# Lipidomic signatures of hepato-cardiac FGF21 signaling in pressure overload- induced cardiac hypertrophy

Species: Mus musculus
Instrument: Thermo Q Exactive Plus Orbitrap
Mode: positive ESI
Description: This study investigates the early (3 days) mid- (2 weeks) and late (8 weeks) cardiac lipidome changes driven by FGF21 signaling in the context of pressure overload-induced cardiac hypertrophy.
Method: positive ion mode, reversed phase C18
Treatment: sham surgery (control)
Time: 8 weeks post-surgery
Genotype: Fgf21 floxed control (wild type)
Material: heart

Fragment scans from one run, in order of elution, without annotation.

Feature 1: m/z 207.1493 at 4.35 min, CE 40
207.1481	999
150.0916	544
70.0660	200
122.0604	179
164.1069	174
138.1278	146
150.1285	117
122.0968	116
108.0813	112
190.1220	111
107.0734	108
84.0815	106
165.1017	101
134.0966	98
148.1121	96
189.1387	91
58.0661	83
138.0915	81
164.1442	69
123.0919	68
121.0891	66
178.1215	61

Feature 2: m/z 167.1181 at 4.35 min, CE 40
167.1165	999
72.0816	377
110.0969	322
58.0661	288
70.0660	264
124.0760	254
110.0605	245
150.0914	198
98.0970	177
124.1124	151
82.0658	125
84.0815	118
56.0504	109
108.0814	99
125.0711	90
122.0967	84
109.0764	71
85.0767	71
96.0813	71
149.1176	70
150.1279	65
125.1075	64

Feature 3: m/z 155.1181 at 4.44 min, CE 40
155.1172	999
98.0970	924
137.1075	648
98.0607	407
58.0661	358
85.0768	300
56.0505	215
70.0660	206
83.0611	150
112.1126	137
99.0636	122
138.0910	119
113.1077	109
126.0917	92
57.0583	87
138.1276	83
84.0816	82
95.0861	76
113.0715	67
96.0815	66
114.0998	66
59.0502	60

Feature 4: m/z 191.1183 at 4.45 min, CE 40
134.0966	999
174.1279	120
148.1122	94
159.1043	38
191.1180	38

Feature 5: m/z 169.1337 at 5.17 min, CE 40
85.0767	999
169.1329	860
58.0661	429
112.0762	417
70.0660	332
151.1229	286
56.0504	213
99.0922	155
98.0606	140
111.0920	117
124.0760	116
110.0605	113
98.0969	113
57.0583	106
82.0658	106
109.0765	101
127.0868	84
59.0694	81
84.0815	63
97.0767	59
110.1049	54
135.0917	52

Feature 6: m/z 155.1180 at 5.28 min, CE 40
155.1172	999
98.0970	799
137.1074	645
98.0606	391
58.0661	329
85.0767	308
56.0505	211
70.0660	172
83.0611	147
99.0637	143
112.1124	119
57.0583	107
113.1073	105
138.0907	105
84.0815	95
138.1277	79
95.0860	78
126.0918	74
96.0815	63
83.0500	60
55.0553	59
59.0502	58

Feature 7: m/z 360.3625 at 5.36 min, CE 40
360.3622	999
119.0859	659
91.0549	657
58.0661	260
268.2997	136
240.2685	60
117.0701	38
118.0866	23

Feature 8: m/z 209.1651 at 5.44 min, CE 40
209.1642	999
84.0815	451
70.0660	436
152.1072	292
140.1071	281
110.0969	197
58.0661	134
108.0813	130
98.0969	101
122.0968	96
96.0814	92
138.0915	84
124.1123	84
136.1121	81
151.1226	80
94.0658	77
152.1262	73
134.0966	70
191.1543	69
56.0505	68
167.1177	68
166.1228	67

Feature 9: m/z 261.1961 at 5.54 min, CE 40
186.1151	999
261.1966	676
201.1386	238
162.0914	181
160.0757	147
149.1057	64
134.0966	59
185.1075	57
161.0839	57
204.1016	53
148.1121	50
84.0815	42
188.1067	41
161.1064	40
160.1119	40
149.1161	38
144.0807	36
132.0810	36
203.1174	36
178.1341	35
147.0916	34
204.1531	32

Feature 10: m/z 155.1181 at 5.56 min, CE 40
155.1171	999
98.0970	797
137.1074	631
98.0606	361
58.0661	339
85.0767	267
56.0504	200
70.0660	176
83.0611	154
112.1124	143
113.1072	120
138.0906	119
99.0635	109
57.0583	106
84.0815	90
126.0918	82
96.0813	75
95.0861	73
138.1275	72
114.0993	63
83.0500	60
55.0552	58

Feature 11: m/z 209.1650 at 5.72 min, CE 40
209.1644	999
84.0815	454
70.0660	384
152.1072	305
140.1071	286
110.0969	227
58.0661	131
108.0812	120
98.0970	106
122.0967	104
151.1229	93
134.0967	86
124.1124	85
96.0814	85
138.0916	81
167.1177	74
166.1227	72
191.1544	71
56.0505	71
151.0865	70
136.1122	65
94.0657	62

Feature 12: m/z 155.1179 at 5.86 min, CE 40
155.1170	999
98.0971	753
98.0607	553
137.1075	515
85.0768	489
58.0661	408
56.0505	286
99.0636	171
57.0583	169
70.0660	168
113.1078	141
83.0611	134
112.1126	121
84.0816	98
95.0861	85
59.0502	74
55.0553	73
96.0808	73
98.9841	70
138.0905	63
112.0753	62
114.0992	61

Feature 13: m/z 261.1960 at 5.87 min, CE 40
186.1152	999
261.1967	639
201.1388	212
162.0914	171
160.0755	146
149.1055	67
185.1080	65
188.1071	63
161.0836	59
204.1007	53
203.1178	52
161.1073	51
148.1119	48
134.0967	46
201.1018	46
160.1122	43
149.1159	42
132.0809	41
120.0809	41
146.0600	38
146.0963	37
108.0810	37

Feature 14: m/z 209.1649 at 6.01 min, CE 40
209.1645	999
84.0815	429
70.0660	420
140.1071	285
152.1071	282
110.0969	222
122.0967	116
58.0661	114
124.1124	106
108.0812	105
98.0970	94
96.0813	89
138.0915	86
151.1228	83
134.0966	78
166.1225	76
167.1177	71
111.0923	64
56.0504	63
191.1542	62
94.0657	61
136.1125	59

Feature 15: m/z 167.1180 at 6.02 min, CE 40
167.1164	999
72.0816	410
58.0661	291
110.0969	282
70.0660	279
110.0605	258
124.0760	246
98.0970	198
150.0912	160
124.1125	157
82.0659	138
84.0815	137
56.0505	102
108.0812	97
109.0846	90
149.1172	87
125.0711	78
85.0767	77
122.0967	76
109.0765	71
96.0815	70
150.1277	68

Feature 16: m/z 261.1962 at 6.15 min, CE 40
186.1152	999
261.1966	647
201.1387	245
162.0914	170
160.0759	133
204.1017	65
134.0966	64
149.1053	61
188.1069	60
185.1074	58
161.0838	57
148.1121	52
149.1159	49
161.1066	47
160.1121	46
203.1174	45
132.0812	42
177.1384	41
204.1529	41
146.0602	40
178.1345	37
144.0808	35

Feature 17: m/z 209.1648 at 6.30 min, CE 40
209.1644	999
84.0815	467
70.0659	397
140.1071	279
152.1072	259
110.0968	205
108.0812	125
58.0661	120
98.0970	117
96.0813	91
122.0967	87
124.1124	81
167.1178	80
138.0915	78
151.1227	75
166.1227	74
134.0964	69
56.0504	69
110.0605	67
94.0657	64
136.1121	60
191.1176	58

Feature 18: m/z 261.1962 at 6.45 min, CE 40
186.1151	999
261.1967	680
201.1387	249
162.0913	193
160.0758	134
134.0967	82
161.0839	66
149.1055	66
188.1066	62
204.1011	62
185.1073	60
148.1120	52
161.1072	51
149.1160	49
84.0814	45
132.0811	44
120.0813	42
160.1121	41
203.1176	37
204.1542	37
189.1385	36
58.0661	36

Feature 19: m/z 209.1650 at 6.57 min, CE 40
209.1645	999
84.0815	470
70.0660	376
140.1071	276
152.1072	265
110.0969	208
108.0812	116
58.0661	114
98.0970	96
122.0968	91
124.1123	87
96.0814	84
151.1229	82
138.0913	77
56.0504	70
167.1178	70
94.0658	67
134.0967	65
136.1122	63
166.1225	60
191.1541	58
82.0659	56

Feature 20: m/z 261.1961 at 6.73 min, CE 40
186.1151	999
261.1967	674
201.1387	248
162.0913	172
160.0757	126
149.1056	72
161.0836	64
134.0966	62
185.1073	57
188.1064	54
204.1014	51
161.1066	50
148.1118	49
146.0601	45
149.1160	42
132.0810	39
160.1118	38
177.1381	38
120.0809	37
203.1179	36
146.0965	34
147.0906	33

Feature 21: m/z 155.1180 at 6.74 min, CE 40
155.1172	999
98.0970	819
137.1074	682
98.0606	454
58.0661	381
85.0767	319
56.0504	217
70.0660	175
83.0611	160
99.0635	137
112.1124	135
113.1071	114
57.0582	105
138.0907	96
84.0814	95
126.0916	91
114.0994	76
95.0860	75
138.1276	71
59.0501	68
96.0809	65
83.0500	65

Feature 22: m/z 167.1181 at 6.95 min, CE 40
167.1165	999
72.0816	453
58.0661	320
110.0969	317
70.0660	315
110.0605	283
124.0761	260
98.0970	207
150.0913	177
84.0815	159
124.1124	151
82.0659	145
56.0505	130
108.0814	103
122.0968	94
125.0713	91
109.0847	85
149.1176	83
96.0814	80
85.0767	76
125.1077	70
109.0766	70

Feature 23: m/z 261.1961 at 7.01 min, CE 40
186.1152	999
261.1969	641
201.1387	228
162.0914	180
160.0758	138
161.0838	71
204.1018	70
188.1068	69
134.0967	69
149.1054	63
185.1073	59
161.1066	59
160.1122	55
148.1121	52
204.1521	49
149.1160	48
146.0603	47
144.0807	43
132.0813	42
147.0909	37
177.1387	36
146.0965	36

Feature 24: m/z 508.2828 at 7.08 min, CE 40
508.2800	999
91.0551	647
79.0548	624
354.2801	611
129.0703	562
155.0103	559
505.0146	530
93.0702	509
98.9846	491
131.0857	449
247.0956	430
72.9864	416

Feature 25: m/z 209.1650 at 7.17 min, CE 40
209.1644	999
84.0815	447
70.0660	408
140.1071	299
152.1073	276
110.0969	213
58.0661	136
108.0813	130
98.0970	119
122.0968	107
151.1228	97
96.0814	97
124.1123	96
134.0967	81
167.1177	77
138.0917	77
166.1227	75
191.1544	70
56.0505	70
94.0658	64
136.1121	64
152.1268	62

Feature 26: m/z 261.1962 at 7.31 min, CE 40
186.1152	999
261.1968	626
201.1387	248
162.0914	201
160.0758	135
204.1019	68
161.0838	67
134.0964	64
149.1055	62
188.1069	61
185.1073	60
146.0602	50
148.1121	48
160.1122	46
132.0808	46
161.1068	41
203.1181	40
147.0917	38
204.1537	36
146.0964	34
149.1160	34
120.0808	34

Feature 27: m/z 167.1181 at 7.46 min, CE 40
167.1166	999
72.0817	396
110.0969	348
70.0660	282
110.0606	278
58.0661	273
124.0761	233
150.0915	186
98.0971	173
82.0659	138
124.1126	137
84.0815	134
108.0815	102
125.0714	97
56.0505	92
149.1174	90
122.0968	90
109.0848	78
85.0768	74
96.0815	67
150.1278	63
83.0500	60

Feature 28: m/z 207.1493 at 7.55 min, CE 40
207.1484	999
150.0916	536
70.0660	223
122.0604	163
138.1278	163
164.1063	162
84.0815	124
108.0813	122
190.1221	120
122.0968	116
165.1017	115
150.1288	111
107.0735	110
148.1121	106
134.0964	101
58.0661	99
189.1387	94
138.0916	92
123.0921	78
178.1212	76
121.0893	70
147.1016	64

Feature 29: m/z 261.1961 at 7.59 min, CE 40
186.1151	999
261.1966	632
201.1387	211
162.0914	165
160.0758	123
149.1055	63
161.0839	60
134.0966	58
185.1077	58
188.1069	49
149.1160	45
160.1122	45
148.1121	44
161.1066	43
204.1020	41
132.0808	40
146.0963	37
204.1540	36
203.1182	35
144.0807	32
146.0600	31
201.1019	31

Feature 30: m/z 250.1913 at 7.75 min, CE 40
250.1902	999
97.0766	90
136.1122	83
154.1228	72
108.0812	69
135.0911	68
124.1124	58
206.1535	52
134.0965	51
193.1319	49
233.1636	49
70.0660	49
177.1385	47
164.1176	46
72.0816	45
122.0969	44
86.0971	43
149.1071	40
58.0661	39
179.1159	37
84.0815	35
107.0734	34
